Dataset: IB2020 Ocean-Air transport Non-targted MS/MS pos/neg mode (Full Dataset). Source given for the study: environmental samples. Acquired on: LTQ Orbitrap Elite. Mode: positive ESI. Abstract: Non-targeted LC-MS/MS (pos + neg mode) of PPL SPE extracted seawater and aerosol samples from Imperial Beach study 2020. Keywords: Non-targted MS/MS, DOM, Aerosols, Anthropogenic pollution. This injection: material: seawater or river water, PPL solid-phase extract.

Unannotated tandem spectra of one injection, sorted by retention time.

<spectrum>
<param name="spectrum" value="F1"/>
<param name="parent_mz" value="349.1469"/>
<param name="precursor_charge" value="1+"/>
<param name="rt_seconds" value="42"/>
<mz>217.1037 317.1108 331.0966 331.1209 349.1450</mz>
<rel_int>7.0 0.5 0.9 0.7 100.0</rel_int>
</spectrum>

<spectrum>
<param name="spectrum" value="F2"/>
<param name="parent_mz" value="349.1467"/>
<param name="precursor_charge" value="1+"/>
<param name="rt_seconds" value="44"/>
<mz>64.9440 89.9859 99.8507 105.1170 164.9201 217.1029 223.7520 225.1279 257.1174 257.1487 277.7097 317.1112 331.1268 349.1448</mz>
<rel_int>1.1 1.2 1.2 1.1 2.3 6.6 1.2 1.3 1.2 2.0 1.3 2.0 2.6 100.0</rel_int>
</spectrum>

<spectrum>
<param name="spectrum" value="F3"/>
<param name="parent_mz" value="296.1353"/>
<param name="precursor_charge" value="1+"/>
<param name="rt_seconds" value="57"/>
<mz>67.0710 146.0802 180.1011 193.0951 196.0587 204.0651 232.0970 236.1306 237.0840 250.0693 250.1083 260.0903 268.2563 278.0607 278.0983 278.1406 279.0965 296.1325</mz>
<rel_int>0.5 0.9 10.4 0.5 0.8 0.6 0.8 0.8 0.5 1.5 1.4 0.9 0.7 1.9 4.6 1.2 1.6 100.0</rel_int>
</spectrum>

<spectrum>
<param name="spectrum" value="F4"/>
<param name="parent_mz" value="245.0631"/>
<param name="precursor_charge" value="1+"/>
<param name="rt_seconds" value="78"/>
<mz>142.0307 144.0650 156.0705 181.0961 185.0737 185.0915 186.0751 187.0571 199.0753 199.1099 203.1020 217.0979 217.1201 227.1012 227.1423 245.0627</mz>
<rel_int>0.8 2.1 0.8 1.2 2.0 4.7 1.3 1.6 0.9 1.1 33.2 0.9 0.7 1.9 0.8 100.0</rel_int>
</spectrum>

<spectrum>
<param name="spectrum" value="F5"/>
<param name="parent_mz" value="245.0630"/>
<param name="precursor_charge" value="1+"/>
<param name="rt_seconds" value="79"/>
<mz>123.0912 142.0310 144.0650 156.0716 171.0806 171.1162 181.0970 185.0737 185.0918 186.0762 187.0572 199.0741 199.1102 203.1020 217.0850 217.1339 227.0812 227.1042 227.1431 245.0624</mz>
<rel_int>0.7 0.6 2.2 1.1 0.6 0.5 1.2 2.4 3.5 1.2 1.8 0.8 1.0 23.4 0.8 0.6 0.7 1.5 0.5 100.0</rel_int>
</spectrum>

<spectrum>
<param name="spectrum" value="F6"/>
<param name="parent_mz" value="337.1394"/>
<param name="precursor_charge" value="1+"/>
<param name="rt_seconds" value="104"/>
<mz>189.0897 247.1081 248.0920 263.1041 273.0814 273.1232 274.1085 275.1031 275.1367 277.0826 277.1186 281.1177 291.1005 291.1297 292.0822 292.1186 293.1135 293.1493 301.0818 301.1185 305.1109 309.1096 319.0928 319.1290 319.1650 320.0774 320.1140 337.1401</mz>
<rel_int>0.7 1.1 0.9 1.5 1.1 1.5 1.3 1.3 1.8 1.2 1.2 0.7 4.2 3.8 0.7 1.0 1.1 1.7 1.7 3.0 1.0 1.6 7.4 20.7 1.8 1.2 2.9 100.0</rel_int>
</spectrum>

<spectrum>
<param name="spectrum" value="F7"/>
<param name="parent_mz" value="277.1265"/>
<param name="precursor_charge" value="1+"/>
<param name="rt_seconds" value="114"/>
<mz>231.1139 259.1142 277.1230</mz>
<rel_int>2.2 57.9 100.0</rel_int>
</spectrum>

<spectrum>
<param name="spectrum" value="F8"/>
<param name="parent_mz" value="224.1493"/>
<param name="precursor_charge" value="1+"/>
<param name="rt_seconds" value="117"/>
<mz>56.0406 136.0758 140.0701 150.0550 150.0913 160.1121 164.0694 178.0495 178.0854 178.1219 180.0654 180.1013 182.0810 188.1071 196.0971 206.0436 206.0797 206.1162 206.1536</mz>
<rel_int>10.2 11.0 6.7 7.6 11.5 13.5 16.8 9.3 40.9 33.6 8.0 11.9 7.5 10.3 27.5 27.3 100.0 46.1 13.4</rel_int>
</spectrum>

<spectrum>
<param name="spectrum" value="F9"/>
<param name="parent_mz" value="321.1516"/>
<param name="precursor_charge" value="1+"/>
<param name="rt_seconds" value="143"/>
<mz>289.1176 303.1404 321.1498</mz>
<rel_int>2.5 70.7 100.0</rel_int>
</spectrum>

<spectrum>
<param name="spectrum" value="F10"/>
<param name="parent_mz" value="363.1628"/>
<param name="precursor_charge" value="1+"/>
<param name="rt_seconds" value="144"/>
<mz>217.1040 317.1106 317.1485 345.1043 345.1349 363.1602</mz>
<rel_int>10.7 0.7 0.6 1.8 1.8 100.0</rel_int>
</spectrum>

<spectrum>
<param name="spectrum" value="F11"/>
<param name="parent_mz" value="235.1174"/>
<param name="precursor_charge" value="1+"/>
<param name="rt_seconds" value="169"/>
<mz>87.0435 89.0592 103.0384 103.0748 107.0702 111.0528 121.0853 131.0698 133.0854 147.0646 147.0803 151.0384 161.0964 175.0752 175.0866 175.1103 189.0549 189.0897 189.1269 190.0848 190.1227 207.0789 207.1005 207.1242 217.0641 217.1029 217.1350 218.0810</mz>
<rel_int>50.9 52.8 100.0 9.9 4.5 7.7 42.2 48.8 58.8 7.4 5.2 28.7 6.9 7.5 5.1 5.8 4.6 17.2 4.6 7.2 4.3 5.0 4.3 17.9 7.1 11.2 9.5 5.5</rel_int>
</spectrum>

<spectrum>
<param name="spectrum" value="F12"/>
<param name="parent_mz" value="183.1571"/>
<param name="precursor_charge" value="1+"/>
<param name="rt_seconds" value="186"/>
<mz>155.0850 165.0903 165.1461 183.1573</mz>
<rel_int>4.6 2.7 100.0 7.2</rel_int>
</spectrum>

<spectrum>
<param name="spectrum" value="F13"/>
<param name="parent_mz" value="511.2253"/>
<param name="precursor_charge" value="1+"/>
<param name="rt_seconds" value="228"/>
<mz>56.9194 451.2137 452.2159 453.2192</mz>
<rel_int>8.6 14.3 20.1 100.0</rel_int>
</spectrum>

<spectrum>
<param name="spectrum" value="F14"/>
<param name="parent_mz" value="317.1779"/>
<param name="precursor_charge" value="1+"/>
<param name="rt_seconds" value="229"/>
<mz>81.0694 93.0693 95.0850 107.0851 121.0645 121.1006 123.1163 129.0727 153.0907 163.0746 163.1475 173.1320 181.0850 187.1480 200.0372 229.0877 229.1197 233.1528 245.1349 247.0968 253.1221 257.1122 271.0973 271.1323 299.0974 299.1312 300.1217 317.1801</mz>
<rel_int>2.3 2.1 3.3 2.0 2.5 1.7 4.9 1.6 1.7 3.2 2.1 4.5 3.7 1.6 1.9 3.5 1.6 2.4 7.3 1.6 1.6 2.0 2.0 3.8 2.1 3.2 2.7 100.0</rel_int>
</spectrum>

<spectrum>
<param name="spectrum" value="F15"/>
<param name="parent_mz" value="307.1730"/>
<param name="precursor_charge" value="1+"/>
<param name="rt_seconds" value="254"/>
<mz>185.1358 186.1391 307.1722</mz>
<rel_int>100.0 7.5 80.6</rel_int>
</spectrum>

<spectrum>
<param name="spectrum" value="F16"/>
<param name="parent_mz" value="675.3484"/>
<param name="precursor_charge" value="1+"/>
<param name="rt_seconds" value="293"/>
<mz>75.0387 176.1063 177.1113 206.1165 216.1021 234.1119 293.1497 349.1838 601.3458 602.3486 675.3461</mz>
<rel_int>5.1 25.0 2.6 2.4 1.0 2.6 0.9 0.7 24.9 9.0 100.0</rel_int>
</spectrum>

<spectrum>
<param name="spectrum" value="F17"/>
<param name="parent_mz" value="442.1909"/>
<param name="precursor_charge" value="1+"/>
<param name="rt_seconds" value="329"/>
<mz>388.2030 424.1791 442.1873</mz>
<rel_int>10.1 100.0 15.6</rel_int>
</spectrum>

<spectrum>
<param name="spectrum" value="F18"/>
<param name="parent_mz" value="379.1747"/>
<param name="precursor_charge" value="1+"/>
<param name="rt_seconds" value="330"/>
<mz>123.0797 161.0953 165.0903 167.0692 217.1211 227.1055 229.1210 243.1366 245.1523 255.1371 257.1167 259.1319 269.1519 273.1459 283.1330 287.1260 287.1650 297.1482 301.1408 315.1213 315.1574 319.1529 325.1428 333.1682 343.1516 361.1236 361.1626 379.1703</mz>
<rel_int>4.1 4.2 4.1 4.2 4.1 4.4 4.5 4.4 4.0 7.3 4.1 5.7 7.6 6.6 5.1 4.5 6.2 9.4 7.2 5.6 18.2 9.9 5.1 15.2 15.1 5.0 26.6 100.0</rel_int>
</spectrum>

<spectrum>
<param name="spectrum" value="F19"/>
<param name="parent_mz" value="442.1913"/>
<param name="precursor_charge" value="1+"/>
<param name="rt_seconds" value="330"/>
<mz>388.2032 424.1795 442.1889</mz>
<rel_int>10.5 100.0 11.1</rel_int>
</spectrum>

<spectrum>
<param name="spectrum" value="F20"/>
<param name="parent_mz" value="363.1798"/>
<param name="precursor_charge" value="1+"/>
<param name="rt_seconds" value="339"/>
<mz>121.0649 233.1161 243.1368 245.1148 253.1598 257.1165 257.1528 271.1299 271.1677 281.1515 283.1701 285.1111 285.1467 299.1261 299.1619 301.1769 303.1222 303.1574 309.1466 317.1364 317.1725 319.1528 327.1623 330.9933 331.1122 345.1304 345.1678 363.1744</mz>
<rel_int>4.6 5.8 5.1 4.9 4.6 6.5 10.5 6.2 8.0 8.0 5.0 5.4 8.9 6.3 18.7 4.8 5.9 11.4 5.5 12.5 20.8 4.5 15.9 5.0 6.9 12.2 31.7 100.0</rel_int>
</spectrum>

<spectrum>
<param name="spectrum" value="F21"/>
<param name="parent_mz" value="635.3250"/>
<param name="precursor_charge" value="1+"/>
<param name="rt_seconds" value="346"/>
<mz>481.2603 482.2636 635.3235</mz>
<rel_int>78.6 9.1 100.0</rel_int>
</spectrum>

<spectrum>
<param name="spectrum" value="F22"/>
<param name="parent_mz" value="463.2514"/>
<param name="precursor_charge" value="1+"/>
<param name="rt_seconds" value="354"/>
<mz>109.0642 109.1004 121.0644 123.0794 139.0745 149.0958 151.0747 161.0955 165.0902 173.0950 179.0696 203.1066 229.1210 241.1215 281.1516 339.1585 353.1746 357.1671 371.1823 383.1805 399.1766 403.1722 417.1864 427.1703 427.2141 445.1777 445.2217 463.2484</mz>
<rel_int>2.3 1.8 2.0 2.2 1.8 1.9 2.8 2.0 1.8 2.1 3.0 2.8 2.0 2.2 2.1 2.2 2.2 1.8 2.2 2.0 2.7 2.1 2.1 2.9 2.4 4.7 3.3 100.0</rel_int>
</spectrum>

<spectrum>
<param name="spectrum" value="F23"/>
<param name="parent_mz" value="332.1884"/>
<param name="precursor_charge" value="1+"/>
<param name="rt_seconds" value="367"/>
<mz>93.0698 102.0915 167.0883 169.1038 179.1069 184.1145 185.0978 186.1301 198.1479 202.1252 213.0938 230.1203 231.1046 248.1306 268.1720 270.1865 272.1282 272.1681 286.1447 286.1823 288.1634 296.1668 300.1593 304.1909 314.1398 314.1765 314.2113 332.1849</mz>
<rel_int>2.3 4.4 7.3 30.1 3.3 22.4 2.8 15.3 29.1 70.2 6.2 9.4 2.4 100.0 2.9 6.6 3.6 2.9 6.1 5.6 2.2 18.3 2.4 3.1 8.7 10.8 3.6 54.4</rel_int>
</spectrum>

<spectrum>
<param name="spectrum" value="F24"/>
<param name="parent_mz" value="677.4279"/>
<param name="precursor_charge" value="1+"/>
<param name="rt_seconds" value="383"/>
<mz>156.1014 157.1049 158.1064 597.4082 615.4225 641.3978 659.4154</mz>
<rel_int>100.0 40.7 10.6 2.2 5.2 2.5 5.2</rel_int>
</spectrum>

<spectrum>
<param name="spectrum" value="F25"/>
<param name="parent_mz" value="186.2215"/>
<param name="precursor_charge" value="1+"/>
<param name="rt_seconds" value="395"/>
<mz>89.0381 90.0459 114.0458 118.0409 132.0565 138.0459 142.0408 150.0460 156.0564 166.0407 170.0357 186.2210</mz>
<rel_int>0.9 1.0 1.2 0.7 0.6 1.4 1.7 1.6 5.6 1.9 2.5 100.0</rel_int>
</spectrum>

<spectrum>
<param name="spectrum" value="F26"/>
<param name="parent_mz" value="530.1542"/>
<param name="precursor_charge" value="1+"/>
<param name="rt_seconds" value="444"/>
<mz>214.1582 341.0020 530.1523</mz>
<rel_int>100.0 70.8 40.6</rel_int>
</spectrum>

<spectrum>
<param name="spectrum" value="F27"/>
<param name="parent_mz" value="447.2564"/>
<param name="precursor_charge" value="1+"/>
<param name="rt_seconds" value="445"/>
<mz>93.0691 95.0483 107.0845 109.1004 121.0387 121.1001 123.0795 135.0799 137.0945 149.0948 159.0797 163.0742 165.0898 177.0895 187.1104 191.1051 215.1046 225.1251 227.1430 319.2803 331.1513 365.1696 383.2188 389.2465 403.2061 411.1779 429.2307 431.9984</mz>
<rel_int>53.1 42.0 40.6 44.1 48.4 50.4 42.6 46.9 40.3 37.7 40.0 41.1 42.9 36.7 40.2 41.7 37.8 39.1 42.8 65.8 45.2 43.9 47.2 81.2 38.2 60.2 100.0 39.3</rel_int>
</spectrum>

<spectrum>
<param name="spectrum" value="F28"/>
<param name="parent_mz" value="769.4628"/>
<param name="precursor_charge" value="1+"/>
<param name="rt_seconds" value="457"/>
<mz>78.9373 655.3954 673.4088 674.4184 691.4272 692.4313 693.4261 709.4381 710.4417 711.4449 751.4470 752.4570 769.4594</mz>
<rel_int>1.6 1.3 2.7 2.9 12.9 13.2 1.8 34.7 46.8 6.1 5.2 7.2 100.0</rel_int>
</spectrum>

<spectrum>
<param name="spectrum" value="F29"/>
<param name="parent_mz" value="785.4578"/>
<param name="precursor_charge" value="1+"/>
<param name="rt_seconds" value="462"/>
<mz>50.9481 55.0607 135.0570 138.0922 167.9702 284.0393 291.1569 565.0176 672.4003 689.4018 690.4088 707.4213 708.4236 725.4319 726.4370 767.4301 768.4426 785.4558</mz>
<rel_int>1.5 1.5 1.6 1.7 1.7 1.6 1.8 1.7 3.1 4.1 3.2 8.3 12.8 26.5 37.3 5.3 11.2 100.0</rel_int>
</spectrum>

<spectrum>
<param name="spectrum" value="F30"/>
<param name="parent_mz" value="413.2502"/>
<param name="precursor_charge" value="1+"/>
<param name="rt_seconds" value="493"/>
<mz>95.0852 109.1008 121.0647 121.1010 123.0800 133.0646 133.0854 133.1011 145.1009 147.1168 149.0963 157.1011 159.0804 159.1167 163.1114 199.1120 231.0634 259.1677 321.1844 349.2132 353.2089 367.2253 369.2036 395.1835 395.2246 395.2566 395.2930 413.2480</mz>
<rel_int>3.0 2.8 1.9 2.4 1.9 1.8 2.4 1.8 1.8 1.8 2.4 1.8 1.9 2.0 2.2 1.7 2.3 1.8 1.8 2.3 2.4 2.9 2.4 3.4 3.6 1.9 2.9 100.0</rel_int>
</spectrum>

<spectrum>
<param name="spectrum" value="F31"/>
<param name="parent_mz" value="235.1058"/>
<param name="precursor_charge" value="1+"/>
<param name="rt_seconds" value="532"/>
<mz>111.0532 151.0386 152.0419 235.1055</mz>
<rel_int>21.9 55.6 2.9 100.0</rel_int>
</spectrum>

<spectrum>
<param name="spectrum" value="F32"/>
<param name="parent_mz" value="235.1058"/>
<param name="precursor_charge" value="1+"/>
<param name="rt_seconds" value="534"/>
<mz>111.0531 151.0385 152.0418 235.1054</mz>
<rel_int>17.4 45.3 1.2 100.0</rel_int>
</spectrum>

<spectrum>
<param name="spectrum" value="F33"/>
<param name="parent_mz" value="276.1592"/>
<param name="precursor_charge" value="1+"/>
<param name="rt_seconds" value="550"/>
<mz>220.0960 276.1583</mz>
<rel_int>0.6 100.0</rel_int>
</spectrum>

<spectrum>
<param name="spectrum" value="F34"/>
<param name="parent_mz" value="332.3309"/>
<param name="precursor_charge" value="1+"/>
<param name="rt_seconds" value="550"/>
<mz>91.0520 119.0832 136.1116 156.1743 184.2054 212.2366 214.2524 240.2679 332.3343</mz>
<rel_int>2.1 61.9 5.3 1.8 2.3 18.1 3.3 4.7 100.0</rel_int>
</spectrum>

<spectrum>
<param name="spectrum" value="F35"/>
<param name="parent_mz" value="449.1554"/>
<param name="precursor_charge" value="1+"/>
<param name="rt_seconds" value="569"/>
<mz>109.1004 243.0469 257.0608 259.1677 365.0880 383.0958 385.1086 403.1218 408.1262 421.1327 426.1380 444.1487 449.1534</mz>
<rel_int>2.0 2.6 2.4 3.5 3.2 3.8 2.6 18.1 14.6 74.2 100.0 91.0 28.2</rel_int>
</spectrum>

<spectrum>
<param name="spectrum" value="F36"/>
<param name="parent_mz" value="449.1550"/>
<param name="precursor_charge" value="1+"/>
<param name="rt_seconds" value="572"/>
<mz>83.0850 95.0851 107.0482 109.1004 136.9993 145.1003 149.0593 155.0099 193.0256 211.0358 243.0469 257.0612 271.0776 313.2728 365.0871 383.0949 385.1136 403.1217 408.1256 421.1329 426.1381 444.1489 449.1558</mz>
<rel_int>2.2 5.0 2.4 4.8 6.0 2.5 3.6 15.6 6.0 3.7 3.0 2.3 3.4 11.4 3.0 4.8 2.6 19.0 13.1 93.5 100.0 89.0 27.2</rel_int>
</spectrum>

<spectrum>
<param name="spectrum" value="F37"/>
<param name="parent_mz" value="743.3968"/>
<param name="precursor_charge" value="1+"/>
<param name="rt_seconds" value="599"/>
<mz>333.1660 433.2170 434.2222 687.3326 688.3402 743.3942</mz>
<rel_int>1.2 2.4 0.6 2.1 1.0 100.0</rel_int>
</spectrum>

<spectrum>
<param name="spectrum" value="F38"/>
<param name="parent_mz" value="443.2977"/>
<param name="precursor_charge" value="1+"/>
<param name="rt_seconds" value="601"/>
<mz>275.1096 385.2913</mz>
<rel_int>78.5 100.0</rel_int>
</spectrum>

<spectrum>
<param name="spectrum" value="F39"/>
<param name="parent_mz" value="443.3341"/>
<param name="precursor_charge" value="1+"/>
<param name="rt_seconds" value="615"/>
<mz>142.9381 443.3328</mz>
<rel_int>0.5 100.0</rel_int>
</spectrum>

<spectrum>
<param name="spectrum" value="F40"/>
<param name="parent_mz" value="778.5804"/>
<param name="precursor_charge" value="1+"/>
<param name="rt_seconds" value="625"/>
<mz>86.0959 100.1114 184.0726 185.1642 199.1798 213.1590 227.1747 237.1116 281.2217 295.2369 326.2426 340.2581 394.3050 408.3204 411.3317 425.3475 439.3261 453.3418 467.3170 476.3347 507.3868 520.3616 524.4156 552.4088 566.4278</mz>
<rel_int>19.4 2.1 35.7 9.4 29.3 36.0 100.0 3.1 9.0 9.4 92.5 98.7 6.3 2.9 15.9 8.6 81.2 43.8 2.3 2.9 4.0 2.9 4.9 20.9 4.6</rel_int>
</spectrum>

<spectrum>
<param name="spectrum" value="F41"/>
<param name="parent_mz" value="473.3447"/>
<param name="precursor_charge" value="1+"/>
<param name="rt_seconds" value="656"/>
<mz>472.3672 473.1860 473.2317 473.3424 473.4415 473.4628</mz>
<rel_int>12.0 0.6 1.9 100.0 1.0 0.9</rel_int>
</spectrum>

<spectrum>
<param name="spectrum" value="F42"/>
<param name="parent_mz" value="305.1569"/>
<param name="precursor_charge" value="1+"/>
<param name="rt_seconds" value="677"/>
<mz>304.0175 304.0856 304.2985 305.0139 305.0925 305.1560 305.1829 305.2072 305.2730 305.3009</mz>
<rel_int>1.0 2.6 1.3 8.2 34.8 100.0 1.7 2.2 0.6 0.6</rel_int>
</spectrum>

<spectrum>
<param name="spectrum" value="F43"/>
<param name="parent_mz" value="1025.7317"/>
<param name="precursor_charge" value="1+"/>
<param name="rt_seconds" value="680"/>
<mz>68.0530 92.9923 102.9016 113.9683 114.0800 119.0195 145.9120 187.8060 205.9403 254.1285 303.2711 307.3676 339.2732 348.7913 359.6683 367.0646 367.8990 518.0239 520.2095 586.5409 596.5848 603.4676 616.8639 761.7106 1025.7277</mz>
<rel_int>0.8 0.8 1.0 5.0 3.2 0.9 0.9 0.9 0.9 0.8 0.8 1.0 0.9 0.9 0.9 0.8 0.9 0.8 1.0 0.9 0.9 1.0 1.1 1.4 100.0</rel_int>
</spectrum>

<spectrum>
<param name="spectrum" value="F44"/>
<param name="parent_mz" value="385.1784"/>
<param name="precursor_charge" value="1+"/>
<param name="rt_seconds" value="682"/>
<mz>383.9960 384.1371 384.3274 384.4165 384.9986 385.1424 385.1783 385.2161 385.2510 385.2907 385.3314</mz>
<rel_int>0.7 0.9 2.5 0.7 0.8 14.0 100.0 1.9 1.9 19.5 0.8</rel_int>
</spectrum>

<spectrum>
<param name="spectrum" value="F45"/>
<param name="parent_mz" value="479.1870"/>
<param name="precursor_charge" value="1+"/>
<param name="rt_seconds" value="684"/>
<mz>191.0361 205.0518 246.0905 247.0977 259.0990 260.1060 261.1138 274.1212 275.1288 282.9919 286.9865 287.1314 288.1375 301.0035 315.1607 316.1679 325.0393 327.0543 339.0539 341.0688 355.0864 395.1152 438.1568 451.1638 456.1690 469.1729 474.1794 479.1850</mz>
<rel_int>14.5 7.8 30.1 12.0 7.2 52.7 27.4 46.2 19.2 10.1 7.9 7.2 10.5 8.6 10.8 20.9 7.8 11.6 13.6 8.6 7.3 12.5 7.3 53.2 22.2 9.8 100.0 15.0</rel_int>
</spectrum>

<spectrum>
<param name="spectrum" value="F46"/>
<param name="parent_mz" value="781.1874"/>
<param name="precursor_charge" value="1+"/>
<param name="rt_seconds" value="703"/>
<mz>56.9327 58.9490 60.0678 72.9257 74.0232 76.9171 79.8907 194.0410 229.9670 235.8890 242.7781 257.2610 280.2829 283.7884 295.0988 427.9683 606.1713 639.9065 662.8936 716.3113 781.1844</mz>
<rel_int>4.5 4.0 4.2 4.0 4.3 4.7 4.3 4.9 6.5 4.5 4.7 5.0 5.3 5.7 4.8 7.3 5.1 4.8 5.4 5.4 100.0</rel_int>
</spectrum>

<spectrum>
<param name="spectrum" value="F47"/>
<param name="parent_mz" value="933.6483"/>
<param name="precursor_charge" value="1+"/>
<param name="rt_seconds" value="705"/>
<mz>103.8481 103.8551 103.9596 933.6445</mz>
<rel_int>2.6 0.8 0.7 100.0</rel_int>
</spectrum>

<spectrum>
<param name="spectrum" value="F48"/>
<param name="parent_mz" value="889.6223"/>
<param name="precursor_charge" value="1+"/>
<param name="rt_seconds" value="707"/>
<mz>98.9583 99.0698 889.6179</mz>
<rel_int>2.7 0.9 100.0</rel_int>
</spectrum>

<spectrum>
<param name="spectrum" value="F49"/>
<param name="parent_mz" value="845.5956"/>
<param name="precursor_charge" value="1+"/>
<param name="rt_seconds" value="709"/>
<mz>93.9535 93.9594 94.0650 645.4066 845.5920</mz>
<rel_int>4.8 0.8 2.3 0.5 100.0</rel_int>
</spectrum>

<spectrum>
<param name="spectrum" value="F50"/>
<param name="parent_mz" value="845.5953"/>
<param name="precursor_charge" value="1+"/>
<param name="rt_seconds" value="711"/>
<mz>93.9534 93.9594 94.0650 845.5921</mz>
<rel_int>4.6 0.7 2.3 100.0</rel_int>
</spectrum>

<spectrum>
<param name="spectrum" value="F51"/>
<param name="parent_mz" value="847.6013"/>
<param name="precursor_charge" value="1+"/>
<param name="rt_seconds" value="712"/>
<mz>50.9162 65.9414 69.9617 80.0904 87.9118 88.0033 180.8411 207.9753 328.3540 376.7791 385.1791 485.2514 497.3792 522.3896 565.7392 623.0958 669.4332 815.7626 847.6013</mz>
<rel_int>6.5 5.3 5.2 5.6 6.6 6.1 5.7 5.9 9.1 6.1 8.8 39.7 6.6 6.9 6.8 8.4 6.1 6.2 100.0</rel_int>
</spectrum>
